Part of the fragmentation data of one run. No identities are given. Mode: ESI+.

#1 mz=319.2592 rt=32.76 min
m/z (Th)  RA
121.0720  5.0
135.0671  4.0
177.2127  6.0
189.1744  6.0
191.1286  8.4
203.1886  11.6
205.2045  6.6
207.1577  4.6
221.1403  12.6
223.1979  5.1
235.1722  21.8
237.1588  5.5
245.2043  9.8
249.1776  11.2
259.1847  11.7
263.2713  4.9
269.2182  33.0
287.1986  100.0
287.7997  4.4

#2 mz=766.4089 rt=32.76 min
m/z (Th)  RA
133.0843  10.3
146.9797  9.1
184.0705  68.6
229.8080  2.8
247.2001  7.6
269.8812  2.8
291.2287  6.7
386.0710  3.2
548.2384  3.6
565.7910  2.8
607.5583  3.0
668.4662  9.7
707.4868  7.6
766.4085  100.0

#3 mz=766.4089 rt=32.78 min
m/z (Th)  RA
184.1175  12.7
291.1714  4.9
391.3780  4.4
482.1184  9.0
496.4818  4.0
510.4872  5.3
548.3786  13.7
583.5509  5.0
604.3176  5.4
623.5867  6.2
625.4888  19.4
645.2144  4.5
654.7799  5.2
666.5010  7.1
668.4463  17.8
681.0995  11.9
694.0178  4.7
706.9209  12.1
707.6624  49.2
708.5227  18.0
720.5168  4.8
721.3630  5.7
722.4470  8.5
723.6718  9.2
730.7944  6.0
731.5024  7.9
734.4490  7.6
748.4008  56.0
749.5271  100.0

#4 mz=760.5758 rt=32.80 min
m/z (Th)  RA
183.9894  100.0
283.0087  4.3
504.3708  6.2
505.1729  5.9
575.5992  15.7
617.5019  43.2
704.3721  7.4
742.5498  24.4
743.5477  87.3

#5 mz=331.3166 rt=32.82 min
m/z (Th)  RA
92.9682  35.2
99.1024  15.2
108.1464  6.3
149.1010  12.5
176.9467  8.4
179.1683  10.2
191.1638  9.0
197.2177  4.5
207.0952  7.3
211.1153  5.1
229.1612  7.7
241.2951  5.4
247.0160  7.9
249.2355  5.6
253.0831  39.5
255.0508  20.5
267.2874  4.6
271.1670  9.6
273.1306  17.8
274.3288  5.3
275.2897  11.5
285.2310  19.0
287.2894  12.8
289.0486  13.4
303.1786  15.4
313.2878  100.0
314.2948  14.4

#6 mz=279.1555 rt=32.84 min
m/z (Th)  RA
97.1178  4.9
137.1248  4.4
145.1317  5.7
148.9878  18.6
163.8675  4.1
167.0442  77.4
189.1173  4.1
194.9549  5.9
204.9993  100.0
221.1325  11.4
235.2765  6.0
237.0956  11.7
243.2386  9.0
251.1427  6.0
252.1344  4.9
261.2075  62.8

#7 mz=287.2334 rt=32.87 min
m/z (Th)  RA
105.0686  4.5
117.0684  3.1
129.0681  1.4
131.0839  5.1
133.0995  1.8
145.0993  2.7
147.1147  1.4
157.0992  3.6
159.1147  1.1
161.0940  4.5
171.1146  5.0
175.1095  4.4
177.0652  25.3
185.1300  2.8
189.1247  1.3
189.1613  1.2
199.1454  1.5
203.1767  2.9
213.1610  1.6
215.1763  1.1
243.2073  6.6
259.2391  1.1
269.2229  15.0
287.2331  100.0

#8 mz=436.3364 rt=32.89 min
m/z (Th)  RA
98.9830  100.0
124.9982  4.8
149.0217  13.3
210.9470  14.9
212.9437  7.8

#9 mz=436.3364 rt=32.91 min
m/z (Th)  RA
321.9260  5.8
322.9209  18.3
323.9429  15.1
324.9348  14.6
326.8188  4.5
333.7841  4.5
350.8450  4.8
391.3213  100.0
418.3185  12.5
419.4166  8.4

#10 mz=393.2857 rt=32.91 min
m/z (Th)  RA
95.0847  6.6
109.0997  5.2
149.0212  100.0
150.0246  93.5
151.0258  43.8
155.0081  12.4
168.0342  5.7
169.0362  4.4
217.0146  4.9
337.0198  5.8
393.2895  15.8

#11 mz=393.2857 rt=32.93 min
m/z (Th)  RA
71.1036  6.8
113.0527  29.7
114.1192  19.9
148.9167  60.5
149.9103  50.2
150.8832  37.4
166.9889  13.5
168.0386  14.1
168.9921  7.7
261.0837  8.4
262.0407  24.2
263.0624  29.0
279.0633  20.4
280.0913  80.6
281.0982  100.0
375.2672  18.7
376.3720  5.1

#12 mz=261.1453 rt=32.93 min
m/z (Th)  RA
113.9113  55.8
121.0992  63.3
149.1299  91.4
164.8228  58.2
194.1649  58.9
204.0410  99.3
225.9538  59.9
233.0679  75.8
243.1714  100.0
243.2050  87.2

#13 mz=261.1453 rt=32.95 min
m/z (Th)  RA
135.0638  10.8
149.0558  62.1
161.2057  15.4
161.9868  9.4
163.1970  20.8
170.8108  11.3
190.1621  8.6
203.1222  8.6
219.0823  8.9
225.1128  15.0
243.2134  100.0

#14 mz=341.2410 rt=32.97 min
m/z (Th)  RA
95.0845  57.2
97.1001  23.6
104.1370  7.0
109.0997  32.6
111.0424  9.3
111.1155  13.9
123.1144  10.2
147.0430  6.9
157.1003  8.4
170.8380  7.6
209.0749  13.9
263.9896  6.3
267.2671  7.2
282.8328  7.1
285.2743  25.3
323.1916  10.0
324.9816  39.4
341.2380  100.0

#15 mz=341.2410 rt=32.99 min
m/z (Th)  RA
97.1054  11.7
113.0520  17.8
123.1494  15.5
149.1421  5.1
181.1764  6.8
191.0871  6.9
211.1370  11.8
244.2146  4.6
279.1782  13.8
281.1228  39.4
285.2747  91.2
299.0904  8.3
323.2655  100.0
325.0399  44.8

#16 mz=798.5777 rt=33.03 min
m/z (Th)  RA
184.0382  39.0
185.1467  6.7
207.9938  17.3
360.2196  4.3
468.3103  9.4
482.4383  5.5
497.3228  6.7
511.4727  4.3
513.3839  4.8
559.2924  8.9
591.5753  100.0
608.5346  4.6
646.4015  4.7
657.6710  11.7
674.5933  13.1
675.5938  4.3
687.0699  7.3
700.8165  5.8
711.5548  31.8
713.6011  14.0
739.6051  86.2
740.7800  11.5
754.1324  7.8
755.5579  10.6
763.5717  4.1
771.2285  4.9
780.5828  95.8
789.9436  7.8
792.9020  4.3

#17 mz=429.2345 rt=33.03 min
m/z (Th)  RA
98.9830  100.0
208.9503  64.3
318.9181  11.5
341.0134  7.2
359.0235  10.7
370.9576  6.5
371.9536  4.2

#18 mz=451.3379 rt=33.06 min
m/z (Th)  RA
135.0659  4.1
166.9845  4.6
191.1035  5.3
211.2063  4.8
212.9327  4.4
220.1814  5.8
245.0182  24.4
247.2181  4.9
251.1537  7.7
256.9557  4.9
275.1589  8.1
280.1523  5.9
306.2392  4.9
315.2333  5.7
325.3558  7.0
330.8600  6.5
354.2187  5.1
363.2393  4.7
365.2465  8.9
366.0268  7.9
387.1360  8.2
391.2426  40.7
393.1454  20.6
394.9274  40.6
401.3949  4.1
407.0854  9.1
407.8179  5.5
409.3161  10.1
415.3765  12.1
417.5110  8.5
423.3636  5.5
433.3177  100.0
434.1520  12.0
443.5223  5.7

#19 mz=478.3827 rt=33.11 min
m/z (Th)  RA
237.1823  5.6
250.0268  6.1
268.1867  8.7
279.1859  7.6
279.9138  7.1
284.9522  9.2
288.1684  10.5
308.0897  7.3
324.1936  6.2
334.9925  6.4
358.1807  9.5
363.2595  6.1
375.3986  10.7
384.8953  7.7
387.0428  7.2
391.2749  55.3
393.1953  13.9
401.4396  13.8
402.2935  9.3
414.7818  9.3
416.2127  12.1
418.3790  31.7
420.1736  16.5
422.1043  8.6
426.3765  12.7
432.3743  14.3
433.0548  5.5
433.9993  7.7
434.8785  20.6
442.3320  7.7
443.2001  12.9
446.2950  9.4
447.6614  11.4
460.2282  66.2
461.2843  100.0
469.4470  9.4

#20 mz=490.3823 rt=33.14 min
m/z (Th)  RA
378.1804  4.8
391.2608  100.0
402.0952  6.0
427.8449  5.9
430.2368  14.5
432.3266  5.2
445.9329  6.1
447.6555  4.5
455.2397  10.1
471.5277  7.3
472.2812  11.6
473.3267  36.8
481.5825  26.1
488.2698  5.6
490.3763  23.5

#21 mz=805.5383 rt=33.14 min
m/z (Th)  RA
133.0838  10.6
184.0705  100.0
185.0750  10.7
240.1535  4.2
287.9073  4.9
596.4705  4.0
750.7000  4.4

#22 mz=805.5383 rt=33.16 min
m/z (Th)  RA
184.1038  4.8
413.3497  6.1
414.2518  14.2
415.3155  17.2
548.5220  8.6
555.1779  5.4
592.4851  9.9
602.6342  18.6
604.4995  4.9
605.4423  4.1
619.9978  16.9
620.6611  43.4
627.6123  6.4
661.5164  6.6
662.4598  23.8
663.2952  7.7
665.5116  6.1
681.6158  11.8
720.3654  9.8
745.6700  10.1
746.5361  8.9
747.5724  8.2
753.2759  4.3
761.2877  6.3
769.7384  6.7
775.6345  6.0
787.6160  55.6
788.6283  100.0
789.3496  4.1

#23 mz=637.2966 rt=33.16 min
m/z (Th)  RA
184.0708  4.8
337.0186  10.1
393.0808  22.1
469.1111  5.9
525.1720  47.1
581.2343  100.0
637.2961  13.9

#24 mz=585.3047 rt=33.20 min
m/z (Th)  RA
195.0394  100.0
266.9915  4.5
301.2164  4.0
317.1975  4.3
341.3792  8.8
371.2379  12.7
372.2166  5.3
385.1937  5.8
397.2958  4.0
413.3300  22.8
461.3367  4.2
467.1643  5.3
499.1570  4.5
500.1928  10.5
500.9939  6.3
505.4769  5.2
512.5253  4.0
523.3375  6.8
524.4577  9.2
525.3505  45.8
526.6361  11.4
527.4342  6.0
539.8979  4.8
540.9574  6.6
542.6662  5.1
549.6453  5.3
550.3615  4.2
567.4445  39.4
568.4982  41.7
570.0422  5.7
576.7856  14.5

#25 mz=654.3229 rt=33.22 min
m/z (Th)  RA
329.3128  5.6
534.4586  5.5
569.3154  13.7
583.8622  4.2
593.8100  6.3
595.4350  4.3
597.2458  4.0
598.2350  12.3
611.5456  8.0
627.2926  5.1
632.1671  6.9
636.3976  25.6
637.3349  100.0
644.8103  5.3

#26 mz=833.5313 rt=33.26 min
m/z (Th)  RA
96.0473  4.2
122.1369  4.4
163.1097  5.6
175.0596  4.3
177.1094  4.0
184.0706  100.0
185.0746  16.0
199.8045  4.1
219.1714  22.7
429.3101  4.2
547.0783  4.4
651.9001  4.2
746.4677  38.9

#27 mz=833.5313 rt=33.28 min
m/z (Th)  RA
183.9699  9.2
219.0566  5.3
281.1475  4.3
355.1738  11.8
356.2586  5.2
463.2522  5.1
477.2889  4.1
524.2317  11.0
529.7286  4.6
542.4598  6.3
591.4314  5.1
623.4393  7.3
643.7170  4.1
648.2484  14.2
683.7164  4.7
686.5240  24.6
703.2247  8.5
704.3777  100.0
705.0698  5.0
709.6713  4.6
732.7822  5.0
742.4429  14.3
745.4561  4.2
746.5184  52.8
748.3077  7.1
760.3893  21.6
765.4895  6.0
771.6204  4.1
773.2013  7.0
774.3844  10.5
790.7025  13.4
798.5244  8.9
816.1812  17.5

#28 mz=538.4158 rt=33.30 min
m/z (Th)  RA
104.1057  100.0
184.0706  18.9
538.4145  43.1

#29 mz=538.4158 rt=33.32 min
m/z (Th)  RA
280.9905  10.6
282.0278  5.1
282.9573  8.6
479.4973  11.8
495.2874  5.1
505.1270  26.0
520.3173  31.3
521.1464  100.0
522.1956  9.9

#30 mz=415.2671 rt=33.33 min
m/z (Th)  RA
171.0028  2.1
172.0056  2.1
189.0130  4.6
190.0165  3.3
191.0175  1.3
301.1368  10.2
302.1403  27.9
303.1425  16.8
344.9716  1.2
415.2661  100.0

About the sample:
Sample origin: Homo sapiens
Mass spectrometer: LTQ Orbitrap Velos
Time: 7 h
Extract: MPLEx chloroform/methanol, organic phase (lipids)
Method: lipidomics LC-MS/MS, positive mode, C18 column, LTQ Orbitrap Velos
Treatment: pandemic H1N1 influenza virus (Cal04)
Strain: Calu-3
Material: cultured lung cells, lipid extract
Title: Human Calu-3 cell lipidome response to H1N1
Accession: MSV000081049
